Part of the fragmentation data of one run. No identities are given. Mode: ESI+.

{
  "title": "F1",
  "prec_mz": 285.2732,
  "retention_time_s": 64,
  "masses": [103.0740,121.0955,125.0921,135.1151,139.1118,143.1087,201.1821,247.2442,283.1519,285.2773],
  "heights": [11,12,10,11,12,15,18,13,11,100]
}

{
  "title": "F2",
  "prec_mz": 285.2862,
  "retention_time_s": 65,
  "masses": [97.0648,103.0746,111.1170,117.0910,139.1114,149.1321,215.1966,243.2374,247.2379,265.2491],
  "heights": [57,100,47,52,40,40,78,37,59,38]
}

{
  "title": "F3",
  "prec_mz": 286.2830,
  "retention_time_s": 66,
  "masses": [103.0734,107.0827,111.1159,117.0879,125.0958,145.1208,159.1336,177.1620,215.1913,286.2794],
  "heights": [95,63,78,64,90,88,97,70,68,100]
}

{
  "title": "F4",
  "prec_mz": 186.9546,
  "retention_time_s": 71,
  "masses": [115.0545,118.0643,127.9735,142.0630,143.0721,144.0815,146.0592,147.0610,163.9396,170.0601],
  "heights": [15,25,9,15,30,23,100,12,15,26]
}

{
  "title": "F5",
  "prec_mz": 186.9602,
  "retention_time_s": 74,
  "masses": [115.0519,117.0555,118.0638,142.0635,143.0729,144.0791,145.0844,146.0584,147.0617,170.0564],
  "heights": [17,15,26,20,15,24,6,100,20,8]
}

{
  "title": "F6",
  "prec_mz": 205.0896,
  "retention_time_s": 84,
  "masses": [115.0528,117.0561,118.0651,130.0622,142.0641,143.0706,146.0588,159.0898,188.0691,189.0730],
  "heights": [12,12,14,5,7,5,35,7,100,18]
}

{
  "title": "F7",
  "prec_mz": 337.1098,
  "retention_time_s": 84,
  "masses": [149.9762,159.0725,188.0689,205.0961,215.0352,249.1620,257.2429,262.1158,335.1349],
  "heights": [100,96,92,54,83,71,96,92,79]
}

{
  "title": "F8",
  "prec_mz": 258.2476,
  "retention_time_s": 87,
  "masses": [123.1262,132.1088,135.1155,144.9952,149.1288,173.1604,193.0395,215.2076,239.1464,258.2501],
  "heights": [22,15,16,14,22,14,14,14,16,100]
}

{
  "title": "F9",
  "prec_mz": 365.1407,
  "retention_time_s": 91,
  "masses": [118.0591,125.0953,143.1030,157.0903,183.0967,188.0666,205.0945,243.0953,347.1053,347.1497],
  "heights": [71,65,56,56,68,100,59,68,65,59]
}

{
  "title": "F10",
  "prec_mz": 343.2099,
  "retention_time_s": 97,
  "masses": [105.0331,121.1070,163.0753,181.0805,183.0971,184.1002,185.1031,213.1180,268.0456,341.1853],
  "heights": [17,6,47,14,100,42,8,7,7,8]
}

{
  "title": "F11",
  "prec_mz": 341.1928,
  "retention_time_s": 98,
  "masses": [105.0318,109.0648,123.0454,163.0745,181.0818,183.0984,184.1005,227.0257,229.1155,319.0380],
  "heights": [11,4,5,39,16,100,19,4,7,4]
}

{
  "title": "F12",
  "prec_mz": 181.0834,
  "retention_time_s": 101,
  "masses": [95.9726,97.9690,116.9642,124.0522,131.0492,141.9577,155.1228,159.9660,165.0893,171.0840],
  "heights": [37,63,48,42,35,98,35,35,100,39]
}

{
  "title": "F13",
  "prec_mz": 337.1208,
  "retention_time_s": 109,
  "masses": [171.0295,181.0816,192.0849,195.0612,206.0922,215.0118,236.0161,261.0354,265.0175,307.1445],
  "heights": [38,100,46,37,60,37,48,37,46,40]
}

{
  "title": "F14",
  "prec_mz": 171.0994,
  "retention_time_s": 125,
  "masses": [109.0276,111.0413,114.1006,124.0788,126.0275,138.0444,141.0544,142.0554,169.0487,171.0990],
  "heights": [21,12,10,8,18,9,51,12,42,100]
}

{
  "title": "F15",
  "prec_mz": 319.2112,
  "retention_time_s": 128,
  "masses": [116.0305,147.0659,156.0451,158.1133,171.0978,172.1021,173.1050,206.1232,225.9213,276.9589],
  "heights": [6,7,6,5,100,19,6,7,7,6]
}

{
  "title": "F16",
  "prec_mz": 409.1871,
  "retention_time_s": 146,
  "masses": [124.0371,129.1027,136.0731,209.0831,250.0686,303.0709,357.1970,373.2337,407.1917,409.1820],
  "heights": [7,7,7,12,9,7,7,7,9,100]
}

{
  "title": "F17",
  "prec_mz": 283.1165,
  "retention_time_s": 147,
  "masses": [157.0626,163.1452,178.1348,195.1693,201.1810,228.1263,265.1399,268.0749,281.1326,283.1143],
  "heights": [7,7,8,7,10,8,9,7,24,100]
}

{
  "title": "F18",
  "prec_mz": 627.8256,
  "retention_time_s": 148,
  "masses": [187.1036,229.1159,253.0907,283.1470,344.1995,365.1357,480.2188,579.2812,595.2737,627.8201],
  "heights": [9,7,9,7,6,6,8,6,6,100]
}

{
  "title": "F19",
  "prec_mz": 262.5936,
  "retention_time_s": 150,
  "masses": [109.0627,125.0951,133.0640,159.0778,159.1137,197.0486,244.1483,247.1259,251.0852,260.0717],
  "heights": [32,33,51,52,49,33,39,48,100,33]
}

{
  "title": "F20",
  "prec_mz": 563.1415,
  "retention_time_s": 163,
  "masses": [135.0914,241.1412,305.1649,349.1266,437.2481,543.2984,544.3032,560.3293,561.3345,563.1385],
  "heights": [24,22,24,23,27,39,38,58,25,100]
}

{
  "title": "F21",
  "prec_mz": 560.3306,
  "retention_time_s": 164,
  "masses": [129.1005,154.0574,181.0479,195.1195,199.0578,305.1564,543.2996,544.2968,557.9823,560.3244],
  "heights": [16,9,19,12,12,9,100,33,9,31]
}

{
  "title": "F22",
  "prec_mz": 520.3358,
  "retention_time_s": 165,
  "masses": [133.0823,177.1126,219.1027,221.1363,265.1646,309.1935,327.1984,503.3063,504.3089,520.3303],
  "heights": [13,21,16,16,20,12,11,100,17,58]
}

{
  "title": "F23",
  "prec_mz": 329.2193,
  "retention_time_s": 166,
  "masses": [105.0303,127.0730,149.0568,286.2804,295.1414,311.1308,311.2055,312.1907,327.2104,329.2167],
  "heights": [8,7,14,14,10,10,19,10,9,100]
}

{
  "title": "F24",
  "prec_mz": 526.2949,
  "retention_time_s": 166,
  "masses": [125.0973,137.0627,267.0309,267.1539,281.1071,281.1355,282.1344,283.1520,433.8331,467.2374],
  "heights": [42,48,54,100,52,66,66,66,46,48]
}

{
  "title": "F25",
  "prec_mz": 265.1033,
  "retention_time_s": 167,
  "masses": [105.0514,138.0536,187.1050,205.1216,207.0634,207.0920,208.1319,249.1082,263.1238,265.1012],
  "heights": [20,21,21,22,23,22,21,23,27,100]
}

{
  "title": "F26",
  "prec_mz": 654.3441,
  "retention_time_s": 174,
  "masses": [136.0822,181.0482,267.1545,337.1049,397.1382,453.1041,545.2576,592.8937,651.8561,654.3391],
  "heights": [31,28,33,52,28,28,35,36,29,100]
}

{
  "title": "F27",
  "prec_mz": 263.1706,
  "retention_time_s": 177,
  "masses": [145.0143,182.1058,219.0886,227.1268,227.1611,228.1634,235.0618,243.1197,245.1379,246.1460],
  "heights": [9,100,10,29,21,10,18,19,31,12]
}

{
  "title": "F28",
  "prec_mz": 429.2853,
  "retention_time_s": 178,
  "masses": [113.1047,185.1152,230.1187,267.1561,268.1099,268.1600,300.1222,340.1213,390.1643,412.0867],
  "heights": [8,18,9,100,9,21,8,9,8,8]
}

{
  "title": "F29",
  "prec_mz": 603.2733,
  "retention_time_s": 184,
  "masses": [209.0483,210.0474,227.0571,228.0574,245.0679,263.0789,264.0827,415.1612,416.1662,417.1672],
  "heights": [21,6,30,8,28,12,7,100,24,7]
}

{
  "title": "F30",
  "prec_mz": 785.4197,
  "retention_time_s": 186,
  "masses": [119.0807,274.1044,351.1874,482.7930,494.6954,498.7187,559.5701,782.4501,783.4534,785.4164],
  "heights": [7,8,12,7,7,8,8,9,8,100]
}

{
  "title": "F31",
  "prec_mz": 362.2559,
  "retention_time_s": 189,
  "masses": [105.0332,133.0866,163.0737,251.1973,280.2195,307.1858,308.2189,309.2248,326.2301,327.2269],
  "heights": [44,54,90,75,35,64,87,35,100,38]
}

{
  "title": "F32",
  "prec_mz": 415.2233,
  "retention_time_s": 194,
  "masses": [133.0866,153.0888,197.1126,205.1283,209.1110,233.0767,234.0788,235.0826,348.2499,387.1465],
  "heights": [10,4,5,11,5,100,16,9,4,9]
}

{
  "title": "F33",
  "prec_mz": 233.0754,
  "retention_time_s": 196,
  "masses": [99.0865,105.0375,105.0657,107.0867,116.9963,125.0928,130.0712,203.0521,217.1068,233.0767],
  "heights": [6,5,9,5,4,5,4,5,6,100]
}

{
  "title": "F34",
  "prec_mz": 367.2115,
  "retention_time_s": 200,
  "masses": [97.0664,155.0558,184.1309,235.0668,251.1249,265.0980,309.1642,365.1353,365.1865,367.2080],
  "heights": [9,11,10,10,54,10,39,94,12,100]
}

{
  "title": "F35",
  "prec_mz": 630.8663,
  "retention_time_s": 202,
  "masses": [133.0851,217.0982,221.1359,611.8453,620.3656,622.3553,622.8398,628.3163,628.3865,628.8919],
  "heights": [39,31,28,38,61,29,39,29,100,58]
}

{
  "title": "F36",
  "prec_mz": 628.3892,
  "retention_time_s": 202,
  "masses": [129.1004,133.0895,287.1427,340.1210,349.1673,619.8777,620.3762,622.3464,622.8362,628.3803],
  "heights": [29,29,34,33,34,62,54,43,58,100]
}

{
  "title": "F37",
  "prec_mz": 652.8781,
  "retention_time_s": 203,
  "masses": [337.1045,337.1418,338.1437,641.8822,644.3612,644.8576,650.3957,650.8935,651.2051,652.8699],
  "heights": [29,28,23,18,21,14,35,40,16,100]
}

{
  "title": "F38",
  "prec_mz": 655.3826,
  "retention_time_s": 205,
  "masses": [103.0600,133.0851,301.1047,339.1567,531.8870,553.1741,644.8602,652.1611,653.3842,655.3752],
  "heights": [11,11,15,21,14,11,13,12,23,100]
}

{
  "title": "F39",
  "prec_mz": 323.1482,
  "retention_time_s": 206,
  "masses": [146.9960,147.0756,151.0728,167.0678,189.0928,243.2253,285.2775,308.2007,321.1631,323.1448],
  "heights": [5,8,6,5,6,6,26,5,17,100]
}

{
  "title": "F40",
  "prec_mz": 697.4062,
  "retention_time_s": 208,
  "masses": [131.0693,239.1292,244.1187,481.2601,688.3829,688.8782,694.4244,694.9146,695.4243,697.3997],
  "heights": [35,15,17,22,24,24,89,28,24,100]
}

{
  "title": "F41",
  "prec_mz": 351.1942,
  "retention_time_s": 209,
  "masses": [119.0481,151.0417,153.0446,168.0702,171.0628,217.0892,219.1357,253.1027,295.1449,349.1971],
  "heights": [38,41,38,47,100,41,40,41,45,76]
}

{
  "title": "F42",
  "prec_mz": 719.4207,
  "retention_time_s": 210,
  "masses": [181.0466,287.1505,343.1058,481.2635,569.3065,707.9245,716.4338,716.9362,717.4407,719.4141],
  "heights": [39,32,51,31,40,39,100,58,43,91]
}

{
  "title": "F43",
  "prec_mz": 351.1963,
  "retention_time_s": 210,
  "masses": [154.1193,170.0581,171.0632,172.0655,181.1337,182.1383,225.1067,253.1059,349.1553,349.1964],
  "heights": [100,60,70,38,66,37,84,46,40,65]
}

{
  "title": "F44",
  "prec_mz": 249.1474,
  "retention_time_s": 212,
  "masses": [128.0609,133.0883,145.9733,156.0823,172.9194,177.0351,182.0681,215.1397,229.1031,249.1443],
  "heights": [6,6,6,6,6,6,7,6,6,100]
}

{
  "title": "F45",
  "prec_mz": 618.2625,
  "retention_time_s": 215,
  "masses": [158.9972,226.1039,265.1368,288.0902,337.1030,412.4337,414.2203,586.5304,614.4055,618.2592],
  "heights": [47,45,47,51,62,47,47,51,49,100]
}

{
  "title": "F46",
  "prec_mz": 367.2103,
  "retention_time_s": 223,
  "masses": [167.1077,175.1370,195.0980,196.1031,210.1217,313.1736,349.1959,365.1344,365.1930,367.2086],
  "heights": [11,10,100,14,10,9,10,64,10,16]
}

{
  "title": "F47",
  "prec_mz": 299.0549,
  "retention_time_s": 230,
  "masses": [148.0512,160.9728,176.0336,200.9849,202.9803,255.0094,257.0028,257.2462,297.0546,299.0504],
  "heights": [9,20,10,9,10,16,14,29,100,97]
}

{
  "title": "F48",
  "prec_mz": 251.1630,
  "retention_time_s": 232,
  "masses": [135.0750,155.1027,165.1293,187.1239,195.1552,231.0585,231.1116,232.0724,233.1506,249.1437],
  "heights": [47,47,53,64,49,51,56,51,69,100]
}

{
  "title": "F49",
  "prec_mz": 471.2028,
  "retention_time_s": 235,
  "masses": [107.0496,137.0568,162.0681,179.0766,235.0746,261.1096,262.1111,309.1472,310.1487,354.6570],
  "heights": [10,10,9,9,7,18,13,100,31,7]
}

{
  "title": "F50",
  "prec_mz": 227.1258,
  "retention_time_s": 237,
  "masses": [90.0013,103.0760,109.0999,122.1022,137.9929,150.0537,155.0984,177.1118,225.1438,227.1235],
  "heights": [4,4,8,4,4,4,11,4,4,100]
}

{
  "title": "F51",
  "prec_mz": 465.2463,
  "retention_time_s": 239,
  "masses": [152.1924,224.1410,227.1238,228.1279,251.1254,261.1073,262.1091,313.1595,463.2739,465.2437],
  "heights": [11,11,93,25,12,100,13,11,12,24]
}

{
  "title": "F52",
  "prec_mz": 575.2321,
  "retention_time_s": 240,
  "masses": [117.0674,141.0860,205.1285,261.1069,262.1158,337.1035,338.1022,339.1052,358.0781,426.9371],
  "heights": [9,8,7,20,10,100,18,15,11,8]
}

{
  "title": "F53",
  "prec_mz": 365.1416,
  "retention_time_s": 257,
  "masses": [104.0636,128.0837,150.9614,160.1324,161.1025,179.1767,227.8804,275.1921,339.1724,363.2185],
  "heights": [96,75,75,82,96,89,93,82,100,86]
}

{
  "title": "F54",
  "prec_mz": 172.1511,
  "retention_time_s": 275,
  "masses": [100.0745,115.0753,122.0869,128.1073,136.1063,142.1195,143.1241,154.9147,156.1381,172.1498],
  "heights": [7,7,6,25,7,12,7,6,14,100]
}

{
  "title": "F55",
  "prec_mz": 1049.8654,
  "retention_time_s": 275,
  "masses": [126.0521,240.2329,262.2122,307.2710,343.2871,365.2756,366.2793,707.5643,708.5701,709.5672],
  "heights": [24,81,32,44,26,100,27,85,63,24]
}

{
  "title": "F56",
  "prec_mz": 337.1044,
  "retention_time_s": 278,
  "masses": [167.9852,183.1368,185.1332,192.0873,198.0937,209.1141,228.0872,238.9694,335.2164,337.1039],
  "heights": [6,6,6,6,6,6,8,7,21,100]
}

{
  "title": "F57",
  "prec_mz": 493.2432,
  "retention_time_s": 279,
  "masses": [167.1076,183.1018,227.1602,284.0279,377.2462,387.4509,475.3105,491.2507,491.2796,493.2383],
  "heights": [12,12,13,11,10,10,12,14,25,100]
}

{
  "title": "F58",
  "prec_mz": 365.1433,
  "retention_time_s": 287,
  "masses": [128.0611,189.1285,195.1054,210.1245,213.1180,270.1133,309.2069,345.1629,355.1368,363.2191],
  "heights": [38,38,45,40,38,43,42,47,40,100]
}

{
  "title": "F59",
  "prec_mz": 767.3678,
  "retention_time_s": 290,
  "masses": [333.1972,335.2188,336.2205,337.1039,337.2281,338.1068,425.0839,455.1358,456.1334,500.5324],
  "heights": [10,100,22,21,11,9,10,28,14,8]
}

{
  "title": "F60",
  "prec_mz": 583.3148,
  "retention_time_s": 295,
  "masses": [125.0952,228.1414,232.1347,251.1630,297.1753,305.2205,371.1700,376.1431,581.3354,583.3073],
  "heights": [8,9,8,8,9,8,8,9,13,100]
}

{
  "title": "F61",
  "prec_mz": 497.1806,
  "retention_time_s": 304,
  "masses": [109.0669,133.0955,184.1096,222.1543,230.1339,233.0849,261.1135,305.1790,495.2631,497.1776],
  "heights": [6,6,7,9,7,6,11,10,6,100]
}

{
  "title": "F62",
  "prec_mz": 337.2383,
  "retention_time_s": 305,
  "masses": [106.0381,116.9986,151.1104,163.1124,211.1000,263.0888,303.1990,303.3064,335.2137,335.3132],
  "heights": [27,33,23,26,29,29,24,26,100,24]
}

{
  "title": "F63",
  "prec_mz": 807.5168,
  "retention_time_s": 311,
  "masses": [119.0809,268.2622,269.2686,290.2434,335.3044,336.3025,393.3072,394.3123,396.3110,437.1917],
  "heights": [7,17,7,7,22,7,100,38,6,11]
}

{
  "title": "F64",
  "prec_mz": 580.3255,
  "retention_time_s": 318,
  "masses": [224.0790,266.1616,335.1239,335.2169,336.2198,337.1036,338.1056,536.3494,543.3711,577.3265],
  "heights": [12,8,12,100,32,99,21,9,9,11]
}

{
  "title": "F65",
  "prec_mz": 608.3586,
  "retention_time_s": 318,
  "masses": [102.0655,125.0954,207.1327,273.0660,291.1461,333.6519,365.1331,366.1396,367.2054,588.3290],
  "heights": [8,8,8,8,8,9,100,34,13,8]
}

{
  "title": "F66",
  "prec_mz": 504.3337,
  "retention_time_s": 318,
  "masses": [139.1073,207.1041,223.1603,250.1939,261.1067,262.1139,266.2101,272.2059,384.8098,385.3134],
  "heights": [7,7,8,8,100,20,8,8,64,19]
}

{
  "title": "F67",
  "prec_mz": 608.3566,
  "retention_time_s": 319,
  "masses": [179.0118,245.0629,264.0961,265.1407,365.1349,366.1403,367.2205,369.1737,532.8599,571.3518],
  "heights": [7,7,7,7,100,22,7,8,7,7]
}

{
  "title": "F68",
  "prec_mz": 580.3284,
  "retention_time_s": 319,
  "masses": [177.0938,334.1967,335.2204,336.2173,337.1032,337.1965,338.1098,339.1154,577.3320,578.3256],
  "heights": [10,10,34,16,100,20,33,13,11,12]
}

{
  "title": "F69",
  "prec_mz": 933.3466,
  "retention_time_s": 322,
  "masses": [267.0506,309.0432,327.0514,371.0782,451.0361,469.0468,619.2250,620.2282,621.2233,637.2277],
  "heights": [10,9,10,19,20,18,100,24,9,9]
}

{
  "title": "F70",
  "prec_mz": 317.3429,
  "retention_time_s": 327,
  "masses": [105.0325,106.0352,143.1052,149.0589,150.0605,155.1376,177.0916,207.1739,245.2269,263.2390],
  "heights": [39,5,4,100,25,4,4,6,5,6]
}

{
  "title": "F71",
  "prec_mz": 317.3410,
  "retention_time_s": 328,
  "masses": [105.0318,106.0333,149.0580,150.0607,151.0631,155.1410,179.1447,185.1469,235.2348,299.2498],
  "heights": [57,10,100,44,14,11,10,11,12,15]
}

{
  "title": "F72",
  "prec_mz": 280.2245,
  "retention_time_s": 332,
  "masses": [110.1055,119.0896,123.1137,135.0846,137.1281,143.0840,179.1484,223.0982,265.2604,280.2221],
  "heights": [9,9,10,12,9,9,10,11,11,100]
}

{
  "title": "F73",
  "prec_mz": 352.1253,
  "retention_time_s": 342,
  "masses": [115.1095,161.1328,233.1916,243.0934,245.2339,305.3561,307.1410,311.1365,335.2841,352.1216],
  "heights": [18,17,16,16,19,22,18,20,19,100]
}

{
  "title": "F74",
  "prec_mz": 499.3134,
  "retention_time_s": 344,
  "masses": [144.0844,154.0450,165.0963,175.0911,184.0663,221.1449,237.1566,255.0503,367.2009,499.3092],
  "heights": [10,10,11,11,10,9,11,10,10,100]
}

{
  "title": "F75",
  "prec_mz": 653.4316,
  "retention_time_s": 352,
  "masses": [155.0956,227.1306,227.1977,306.0478,337.1038,337.1779,338.1048,341.2390,511.1971,653.4285],
  "heights": [8,8,19,10,100,14,22,13,8,16]
}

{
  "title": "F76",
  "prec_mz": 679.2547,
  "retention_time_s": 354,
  "masses": [195.0888,227.2003,337.1025,338.1059,341.2386,365.1353,366.1424,367.1341,385.2679,677.3298],
  "heights": [9,12,91,36,11,100,17,10,10,12]
}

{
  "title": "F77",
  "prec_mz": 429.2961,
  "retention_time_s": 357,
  "masses": [99.0490,241.1456,261.1776,322.3057,349.1335,367.1430,368.1527,385.1526,411.7156,429.2903],
  "heights": [8,11,11,8,18,20,11,15,9,100]
}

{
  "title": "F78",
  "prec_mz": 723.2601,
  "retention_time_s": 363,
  "masses": [105.0311,107.0806,218.1040,241.1658,249.1315,381.1083,382.1120,383.1091,546.2932,721.4664],
  "heights": [6,4,4,4,4,100,25,12,5,5]
}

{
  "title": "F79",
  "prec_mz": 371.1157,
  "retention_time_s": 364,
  "masses": [105.0333,106.0355,163.0741,191.0103,221.0148,312.0859,368.1512,369.1046,369.1425,371.1129],
  "heights": [67,14,100,12,8,8,14,13,10,71]
}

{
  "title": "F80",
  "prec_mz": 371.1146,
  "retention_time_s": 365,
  "masses": [105.0328,106.0360,163.0746,164.0776,181.0131,235.0154,283.2602,293.0413,309.1011,371.1148],
  "heights": [91,15,100,13,16,12,13,12,17,65]
}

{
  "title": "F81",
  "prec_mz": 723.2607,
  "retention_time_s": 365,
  "masses": [163.0743,243.2237,287.1733,379.1491,381.1078,382.1102,383.1102,516.3166,703.4026,705.4511],
  "heights": [7,3,3,5,100,29,13,3,3,4]
}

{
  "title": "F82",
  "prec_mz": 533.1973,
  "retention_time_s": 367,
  "masses": [105.0336,163.0739,295.0849,362.1277,363.1281,381.1003,399.1087,503.1367,504.1440,521.1483],
  "heights": [13,10,5,100,26,9,14,16,10,5]
}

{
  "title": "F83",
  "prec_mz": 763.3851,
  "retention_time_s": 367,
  "masses": [160.9863,163.0696,171.1099,365.1338,421.2307,422.2345,423.2333,436.0883,437.0875,761.5275],
  "heights": [9,8,7,22,100,10,10,8,17,7]
}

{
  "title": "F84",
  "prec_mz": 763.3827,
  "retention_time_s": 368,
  "masses": [146.9817,188.1101,221.0512,365.1331,421.2308,422.2325,423.0858,426.2514,435.0801,479.2918],
  "heights": [7,8,13,19,100,21,7,7,11,7]
}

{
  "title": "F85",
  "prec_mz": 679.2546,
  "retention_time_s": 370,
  "masses": [137.0605,224.0489,337.1048,338.1084,365.1343,366.1346,367.1400,374.2522,645.3600,676.4171],
  "heights": [9,8,37,15,100,26,9,8,8,10]
}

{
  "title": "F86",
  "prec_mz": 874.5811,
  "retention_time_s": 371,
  "masses": [110.1054,131.0891,133.0839,227.1986,228.2027,277.0916,691.9357,857.5504,858.5449,874.5714],
  "heights": [8,8,17,92,18,8,11,15,8,100]
}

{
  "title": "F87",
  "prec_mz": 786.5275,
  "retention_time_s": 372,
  "masses": [109.0981,139.0789,219.1273,226.1489,227.1974,228.2063,253.1520,769.5013,770.4927,786.5176],
  "heights": [11,8,9,10,100,18,8,35,16,90]
}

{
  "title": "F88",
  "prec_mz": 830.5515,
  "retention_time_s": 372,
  "masses": [133.0888,143.1029,165.1245,227.1983,228.2009,377.2004,443.2596,545.6062,813.5251,830.5448],
  "heights": [9,10,8,100,11,11,9,9,24,72]
}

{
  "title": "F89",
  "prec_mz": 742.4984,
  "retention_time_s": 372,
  "masses": [111.0798,227.1996,228.1993,287.1901,355.2169,365.1200,365.1466,725.4675,726.4748,742.4958],
  "heights": [9,100,12,14,9,13,10,32,16,67]
}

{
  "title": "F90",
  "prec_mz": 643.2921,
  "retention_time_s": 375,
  "masses": [102.0652,123.0399,133.0998,176.1448,184.1254,317.1758,365.1338,366.1394,367.1509,367.2576],
  "heights": [8,7,6,7,6,6,100,32,11,6]
}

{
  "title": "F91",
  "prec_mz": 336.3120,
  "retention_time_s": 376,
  "masses": [91.0530,107.0682,113.1320,133.0858,143.9864,151.0943,152.1005,254.1047,319.2791,320.2816],
  "heights": [36,50,38,41,36,100,43,47,69,40]
}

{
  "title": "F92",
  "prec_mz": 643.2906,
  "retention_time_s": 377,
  "masses": [133.0825,177.1067,227.1984,228.2021,255.2269,317.1742,329.2047,365.1337,366.1357,625.4241],
  "heights": [9,7,17,8,9,12,13,100,20,7]
}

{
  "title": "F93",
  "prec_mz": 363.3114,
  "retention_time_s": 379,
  "masses": [113.1321,151.0957,155.1450,163.0729,172.1152,177.1111,195.1223,243.1738,317.2080,357.2111],
  "heights": [48,41,50,85,41,57,100,41,39,39]
}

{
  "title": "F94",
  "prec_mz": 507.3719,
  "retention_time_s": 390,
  "masses": [414.7584,429.3185,430.3225,498.8531,499.3558,499.8537,501.3305,501.8298,505.8636,507.3678],
  "heights": [14,43,14,63,29,22,18,20,25,100]
}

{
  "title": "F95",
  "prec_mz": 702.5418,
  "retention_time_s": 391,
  "masses": [111.0776,365.1325,503.2971,587.3682,683.4965,685.4920,686.5028,700.5175,700.9494,702.5324],
  "heights": [10,12,10,9,9,16,13,12,13,100]
}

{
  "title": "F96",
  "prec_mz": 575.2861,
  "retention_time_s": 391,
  "masses": [105.0308,142.9380,149.0585,163.0730,341.1033,471.3239,496.4208,572.3671,573.2353,575.2821],
  "heights": [3,4,3,4,3,3,4,4,3,100]
}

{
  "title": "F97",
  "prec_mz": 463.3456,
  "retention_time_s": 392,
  "masses": [133.0853,362.7195,370.7322,454.8279,455.3291,456.3216,457.3054,457.8065,461.8359,463.3397],
  "heights": [16,20,16,100,62,16,23,39,19,48]
}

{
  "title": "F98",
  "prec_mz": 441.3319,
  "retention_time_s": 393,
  "masses": [133.0827,335.7501,340.2050,351.2013,432.8134,433.3133,433.8258,435.2971,435.7924,436.2994],
  "heights": [15,16,24,16,100,90,16,43,23,14]
}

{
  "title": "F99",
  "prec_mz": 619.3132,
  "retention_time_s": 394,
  "masses": [142.9392,195.0583,239.0842,499.3600,500.3661,501.3553,515.3486,539.3950,616.4876,619.3069],
  "heights": [3,3,3,14,3,3,3,3,3,100]
}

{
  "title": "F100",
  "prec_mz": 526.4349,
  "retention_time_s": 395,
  "masses": [133.0847,177.1109,221.1394,266.1623,315.2883,327.1988,507.3866,509.4023,510.4061,526.4297],
  "heights": [23,14,11,14,12,31,12,100,34,87]
}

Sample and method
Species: Homo sapiens
Acquired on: maXis
Material: skin swab
Dataset: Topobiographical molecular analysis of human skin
